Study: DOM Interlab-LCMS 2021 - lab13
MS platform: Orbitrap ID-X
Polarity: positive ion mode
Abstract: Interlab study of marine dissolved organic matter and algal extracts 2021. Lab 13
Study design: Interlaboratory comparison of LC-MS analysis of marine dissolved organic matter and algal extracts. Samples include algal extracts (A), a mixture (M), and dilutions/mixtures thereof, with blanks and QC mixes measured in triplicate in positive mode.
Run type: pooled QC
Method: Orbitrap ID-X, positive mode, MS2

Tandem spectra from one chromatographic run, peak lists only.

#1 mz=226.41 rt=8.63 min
226.40	999
208.38	313
198.38	178
185.17	87
180.35	820
163.31	373
162.17	61
162.13	372
144.14	77
144.10	153
141.14	190
140.13	101
121.22	160
118.10	815
117.09	245
107.19	253
100.07	160
99.06	97
97.20	220
95.18	281
93.16	190
85.04	162
83.17	402
81.15	275
69.14	182
67.12	197
57.13	140
55.11	353

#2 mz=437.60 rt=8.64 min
437.60	852
392.50	270
310.34	92
296.40	54
292.36	198
279.33	72
270.33	87
269.32	999
267.32	169
267.31	70
251.30	47
232.04	47
221.30	89
173.54	175
119.58	40
100.87	35
71.13	71

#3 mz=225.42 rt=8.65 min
225.42	397
225.35	825
185.17	339
180.35	75
180.16	107
173.55	100
166.22	284
165.22	90
162.13	454
160.13	124
155.14	128
144.10	84
141.14	635
140.13	307
132.10	136
122.19	103
121.18	81
118.10	999
117.09	404
115.08	78
114.08	261
100.21	138
94.17	288
93.16	235
85.04	107
79.13	87
60.14	82
58.12	115

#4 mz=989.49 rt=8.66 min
570.44	67
561.87	76
440.80	145
439.79	181
380.40	68
365.90	68
317.74	79
272.79	74
265.08	58
235.40	87
207.20	90
190.68	70
180.91	74
173.54	999
115.79	49
114.00	50
107.17	47
100.96	37

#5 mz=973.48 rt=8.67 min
546.47	76
440.80	575
439.79	801
405.82	66
390.11	69
328.14	61
231.28	69
228.18	65
219.56	64
216.69	68
187.60	63
173.54	999
143.76	55
133.43	57
120.09	52
115.72	42
115.49	41
114.01	40
113.98	44
113.37	43
99.55	34

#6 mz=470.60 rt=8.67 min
470.60	76
435.60	63
434.59	168
408.66	34
402.58	74
401.58	618
386.94	34
359.12	34
346.48	75
337.41	118
285.30	41
267.32	49
236.79	35
215.27	41
187.31	37
186.30	999
185.29	404
173.55	227
153.29	128
142.21	40
111.16	36
105.15	60
104.14	360
98.19	684
67.63	37

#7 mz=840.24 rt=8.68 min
840.24	81
708.97	79
691.73	80
652.04	80
525.70	91
488.83	88
487.83	104
470.80	456
469.80	927
452.77	155
451.77	201
440.76	137
439.76	233
352.63	91
319.09	77
278.50	80
217.21	80
207.00	72
194.64	65
173.54	999
139.15	69
122.36	48
119.03	52

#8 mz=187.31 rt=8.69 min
187.31	482
105.15	37
88.11	999
83.17	299
55.11	154

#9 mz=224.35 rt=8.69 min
224.35	999
201.17	30
183.17	72
183.14	27
178.13	32
165.22	381
160.13	202
156.13	43
155.14	78
142.10	524
138.10	37
132.11	135
121.18	230
119.17	45
114.08	859
98.07	84
95.14	31
93.16	621
91.14	126
91.04	38
79.13	191
73.01	63
60.14	82
58.12	124
57.00	83

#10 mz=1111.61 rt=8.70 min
933.36	143
793.21	158
775.18	212
774.18	81
757.15	171
756.15	93
739.13	580
738.12	222
598.98	999
597.97	644
586.13	79
580.95	707
579.94	445
562.92	149
561.92	170
454.79	314
453.79	312
410.99	75
408.74	196
407.73	248
354.66	72
343.17	79
313.45	73
217.37	120
189.35	323
175.32	105
173.55	122
173.54	144

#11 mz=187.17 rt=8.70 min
187.31	472
105.15	37
88.11	999
83.17	275
55.11	166

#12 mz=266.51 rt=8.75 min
266.51	448
225.42	856
224.08	59
210.39	999
173.55	102
173.54	224
149.30	63
127.70	62
118.81	53
102.59	53
100.21	118
97.34	56
93.60	70
87.77	53
83.02	55
76.37	64
60.62	56
56.22	53

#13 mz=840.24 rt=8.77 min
823.18	41
822.21	54
776.16	39
585.48	37
488.83	203
487.82	392
470.80	463
469.80	999
452.77	200
451.77	449
427.11	37
369.91	34
307.00	35
302.77	32
290.37	41
210.75	33
181.23	32
177.19	36
175.32	95
173.54	477
147.26	36
141.16	98
121.22	44

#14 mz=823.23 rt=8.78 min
481.76	49
360.61	127
326.44	140
325.44	891
325.41	34
320.55	189
319.54	914
301.51	89
289.38	58
273.49	118
271.35	50
255.46	66
173.55	88
173.54	128
163.22	216
146.20	69
145.19	999
128.17	31
127.16	438
109.14	68
99.14	43
97.12	168
91.13	36

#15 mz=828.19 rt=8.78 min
828.19	999
406.64	69
393.28	58
284.52	52
260.06	55
233.54	48
213.92	44
212.37	51
200.52	43
173.68	45
173.56	56
173.54	279
173.53	57
169.25	40
167.10	42
161.04	42
151.68	41
140.36	41
137.07	40
114.85	34
114.22	31
107.30	32
95.45	29
88.86	31

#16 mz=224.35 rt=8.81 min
224.35	999
201.17	57
183.17	277
179.17	29
178.13	33
173.54	21
165.22	378
160.13	309
156.13	66
155.14	284
142.10	229
132.11	287
121.18	238
119.17	55
114.08	661
95.14	52
93.16	619
91.14	111
91.04	32
79.13	167
73.01	69
60.14	73
58.12	123
57.00	52

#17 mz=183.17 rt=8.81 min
183.37	79
183.30	45
173.54	143
160.13	56
155.14	115
147.65	44
142.12	389
142.10	160
132.11	175
129.09	49
123.80	47
123.20	111
119.09	792
114.08	999
101.06	230
98.07	72
95.18	55
91.04	94
73.01	118
69.30	42
61.13	43
59.99	198
57.00	181
52.98	47

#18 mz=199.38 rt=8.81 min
199.38	372
159.12	110
138.12	30
136.08	66
117.22	31
115.09	229
100.17	261
97.06	70
83.17	66
74.17	999
72.12	107
55.99	129
55.11	68

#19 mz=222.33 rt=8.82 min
222.37	71
222.33	999
209.94	35
207.94	33
188.60	31
181.17	111
178.30	349
177.98	32
173.54	237
170.28	33
163.20	211
160.23	42
158.13	113
153.15	108
151.60	31
149.21	31
140.10	87
135.18	325
130.11	96
119.17	419
118.16	96
112.08	255
109.12	34
107.16	54
91.14	318
60.14	37
59.13	50
58.12	471

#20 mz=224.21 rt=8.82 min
224.35	999
201.17	29
183.17	66
178.13	24
165.22	360
160.13	183
156.13	47
155.14	59
142.10	447
138.10	24
132.11	124
121.19	228
119.17	42
115.06	25
114.08	754
98.07	76
95.14	34
93.16	540
91.14	107
91.04	34
79.13	171
73.01	39
60.14	64
58.12	128
57.00	67

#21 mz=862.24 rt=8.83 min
862.24	999
687.04	332
686.04	404
551.90	79
550.90	127
510.83	273
509.83	502
376.43	44
375.43	279
357.40	31
283.32	18
217.25	20
199.22	60
173.55	78
95.92	19
95.91	21
95.81	26

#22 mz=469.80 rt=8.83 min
469.80	999
452.77	23
451.77	107
439.76	69
433.74	14
423.75	21
405.72	19
319.22	11
263.42	15
235.40	23
233.38	15
217.37	36
215.36	12
189.35	28
187.33	13
175.32	24
173.54	154
135.25	13
133.23	14
121.22	24
119.20	17
107.19	13
95.18	15
88.20	12

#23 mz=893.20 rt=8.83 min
846.00	98
718.00	999
717.00	177
624.92	113
623.91	103
613.89	159
601.88	537
600.87	315
583.85	619
582.84	549
552.80	120
469.80	132
452.53	78
279.88	72
264.47	75
256.69	79
249.21	73
248.21	100
227.45	72
191.75	73
177.71	69
174.13	96
174.00	84
173.55	79
173.54	102
146.85	113
146.84	65
146.82	66

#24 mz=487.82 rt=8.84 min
487.83	999
441.77	24
361.26	26
351.70	23
327.58	87
317.53	40
250.60	26
246.08	20
225.12	20
200.93	25
173.54	132
166.52	22
166.01	22
119.13	21
100.62	23
97.08	19
69.52	24
68.27	22

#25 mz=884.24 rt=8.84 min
884.25	999
838.68	197
708.04	590
690.01	238
675.25	206
601.91	175
487.83	286
469.80	803
434.12	222
433.29	226
397.43	793
378.44	190
270.74	181
225.02	163
194.52	173
190.06	145
188.63	164
179.27	167
173.54	374
165.51	172
146.85	222
146.83	175
132.00	127
126.58	143
126.44	129
120.34	118
120.24	117
113.57	124

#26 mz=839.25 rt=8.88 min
646.00	40
487.82	530
469.80	999
452.77	120
451.77	417
439.76	51
141.16	79

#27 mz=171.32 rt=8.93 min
171.32	999
171.22	32
149.12	32
146.85	32
145.21	28
131.60	26
131.10	48
130.29	63
89.16	565
83.17	214
76.58	27
72.12	814
70.13	62
62.91	25
60.87	28
57.13	30
55.11	211

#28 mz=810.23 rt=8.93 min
620.47	46
440.80	388
439.79	999
423.74	91
315.67	40
179.55	40
173.54	537
142.92	35
126.79	32

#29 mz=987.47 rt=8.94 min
649.03	105
648.02	66
472.82	74
471.81	82
454.79	840
453.79	999
435.76	43
173.54	60

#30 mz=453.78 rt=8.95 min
453.79	999
435.76	71
413.68	92
408.74	52
407.74	56
317.51	50
241.43	49
220.54	38
219.44	42
189.35	71
173.54	151
171.74	38
168.89	36
149.28	52
128.74	42
121.22	51
115.32	38
102.33	37
86.09	40
85.15	34
76.50	38
68.96	36

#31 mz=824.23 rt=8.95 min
680.97	87
454.79	465
453.79	999
435.76	96
380.79	87
343.32	77
220.74	69
220.16	74
205.74	68
194.52	81
173.55	361
173.54	674
162.11	62
139.37	69
138.23	68
135.18	78
135.06	61
131.68	71
129.03	63
109.89	45
106.90	42
104.03	46
103.96	41
95.75	43
95.18	44
94.34	42
94.23	41

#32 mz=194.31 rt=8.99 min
194.31	999
173.55	30
173.54	30
149.21	70
146.85	37
135.18	979
130.11	35
112.10	73
112.08	95
107.16	120
89.06	57
71.03	65
58.12	196

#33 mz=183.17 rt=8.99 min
183.37	91
183.17	65
173.54	181
173.54	74
160.13	131
155.14	446
142.12	883
142.10	65
141.13	76
132.11	507
119.09	989
114.08	999
98.54	61
92.91	50
91.04	86
85.88	54
82.08	62
73.01	124
60.86	52
60.76	67
60.61	71
59.99	300
57.00	121

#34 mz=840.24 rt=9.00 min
490.84	123
489.83	571
488.83	342
487.82	220
472.81	159
471.80	722
470.80	790
469.80	458
454.79	521
453.78	433
452.77	132
436.76	346
435.76	569
424.75	402
423.74	933
407.73	326
233.38	127
203.38	114
201.36	219
191.37	112
189.35	344
187.33	258
175.32	138
173.55	999
173.54	302
163.31	114
141.16	284
95.18	114

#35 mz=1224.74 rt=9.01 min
873.32	122
855.30	331
854.30	115
598.98	164
580.95	218
579.94	175
453.79	261
408.12	76
407.73	132
395.24	83
293.28	86
191.38	66
189.35	85
182.10	62
173.55	466
173.54	999
170.30	68
137.16	59
125.00	53
115.08	61

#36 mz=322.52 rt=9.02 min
273.30	38
271.83	42
248.86	37
186.33	135
173.55	149
169.29	260
160.02	37
141.27	46
139.77	32
137.20	999
133.23	51
94.59	31
92.24	34
82.80	34
74.51	34
64.61	37
59.88	39

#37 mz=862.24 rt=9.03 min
862.24	999
761.78	73
697.28	69
687.03	115
686.04	196
577.81	70
509.83	258
375.42	206
373.96	74
227.75	55
210.28	54
199.22	76
196.56	51
190.06	56
177.34	53
173.54	848
119.74	44
103.02	33
100.31	35
99.40	32
96.96	31
94.26	28
93.65	33
93.18	32

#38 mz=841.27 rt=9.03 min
648.01	33
489.83	190
488.83	569
487.83	309
471.81	357
470.84	35
470.80	999
469.80	536
454.79	125
453.78	234
452.77	157
451.77	93
440.76	44
435.76	134
434.74	30
423.75	145
407.73	38
313.53	31
235.40	50
217.37	42
201.36	49
189.35	87
173.55	32
173.54	44
159.19	43
141.16	87

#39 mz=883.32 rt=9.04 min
691.08	71
690.08	42
514.87	49
513.86	56
496.84	918
495.84	999
436.12	35
435.76	57
355.14	39
347.26	37
204.65	32
173.55	229
173.54	289
169.61	32
149.28	32

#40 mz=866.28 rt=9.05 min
549.44	92
496.84	764
495.84	953
326.70	97
270.53	109
264.82	90
173.55	999
173.54	251
154.20	84
146.00	77
142.80	71
138.52	66
126.80	66
126.58	59
124.11	62
113.16	54
99.26	52
98.30	50
97.88	55

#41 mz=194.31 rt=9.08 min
194.31	815
176.25	80
173.54	129
168.97	31
153.15	57
149.21	86
135.18	999
130.15	34
112.10	73
112.08	72
107.16	157
89.04	32
71.03	32
71.01	34
69.51	30
58.12	200

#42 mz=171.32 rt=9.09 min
171.32	999
146.85	50
139.37	34
131.10	41
130.29	51
130.22	72
115.11	29
114.69	31
98.00	26
90.98	27
89.16	593
83.17	200
76.23	39
72.27	32
72.12	833
70.13	57
67.14	29
57.13	48
56.28	33
55.11	234
54.38	32
50.07	28

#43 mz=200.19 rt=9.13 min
200.40	36
200.31	32
173.54	39
159.12	437
154.11	72
138.12	189
136.08	437
129.08	79
126.09	35
125.09	34
118.08	89
118.05	42
115.09	999
114.08	70
108.06	77
97.06	280
92.05	39
91.04	84
77.01	36
74.17	40
74.02	32
73.01	99
55.99	558

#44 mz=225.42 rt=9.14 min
225.42	425
225.35	593
185.17	122
173.54	86
166.22	212
165.22	61
162.13	430
160.13	66
144.10	210
142.10	116
141.14	239
140.13	164
122.19	87
118.10	999
117.09	373
115.08	54
115.08	53
114.08	214
100.21	145
100.07	209
99.06	94
94.17	238
93.16	174
85.04	140
83.17	81
79.13	77
61.10	67
58.12	58

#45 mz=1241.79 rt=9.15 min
874.34	120
856.31	394
855.30	182
854.30	107
619.78	54
599.98	126
598.98	104
597.97	106
581.95	164
580.95	182
579.94	190
527.58	48
455.79	77
454.79	189
453.79	198
408.74	115
407.73	178
366.18	52
296.67	51
254.96	49
238.99	52
190.36	59
189.35	79
178.97	46
173.54	999
162.17	44
162.03	45
154.66	52

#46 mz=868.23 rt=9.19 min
868.24	169
693.03	79
692.03	75
650.03	30
649.02	82
648.02	95
471.81	51
455.79	132
454.79	713
453.79	999
435.76	41
397.43	99
173.54	278

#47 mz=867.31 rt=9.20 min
824.43	50
693.04	60
650.02	63
649.03	94
472.82	98
471.81	90
455.79	195
454.79	585
453.79	999
397.43	54
386.77	55
288.04	53
268.41	43
260.65	47
210.42	49
173.54	667
170.89	38
169.17	40
167.84	36
158.67	39
147.34	34
144.01	35
136.55	35
108.77	32
108.49	32

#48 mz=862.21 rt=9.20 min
862.22	999
773.94	69
687.02	179
686.02	226
628.21	72
509.83	132
470.21	84
453.78	105
442.64	70
391.41	143
349.36	80
264.92	60
205.96	64
182.04	58
182.03	69
173.55	67
173.54	97
150.34	71
148.81	59
146.86	57
146.85	92
141.02	54
140.51	49
115.71	43
113.72	45
109.39	47
103.76	46
103.66	41

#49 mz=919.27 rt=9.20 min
881.21	502
880.21	174
863.21	94
862.21	194
747.05	117
623.91	74
609.93	73
570.84	83
569.84	106
528.80	83
454.79	287
453.79	650
410.04	82
293.27	144
265.72	67
260.25	65
239.33	87
189.16	81
173.54	999
165.21	58
146.95	63
134.15	48
128.81	47
128.39	46
119.82	44
108.37	46
106.95	47
105.68	49

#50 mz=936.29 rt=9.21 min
878.20	242
720.02	144
701.99	195
700.98	115
607.90	141
585.86	192
584.86	245
580.86	111
567.84	713
566.83	634
454.79	283
453.79	552
294.38	88
246.30	79
224.37	80
209.62	84
196.81	70
173.55	999
173.54	229
152.21	82
132.72	62
123.33	61
118.93	61
115.49	57
112.19	55
104.88	58
104.70	64
103.75	50

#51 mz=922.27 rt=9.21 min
882.21	161
877.19	409
748.05	62
719.02	93
702.00	63
700.99	326
682.96	74
656.95	80
607.90	144
602.89	49
597.88	60
592.87	71
584.86	412
582.84	37
579.85	109
567.84	39
566.83	997
566.78	37
509.74	36
471.81	62
454.79	80
453.79	999
453.75	35
435.76	55
407.73	39
290.26	59
173.54	50
100.21	48
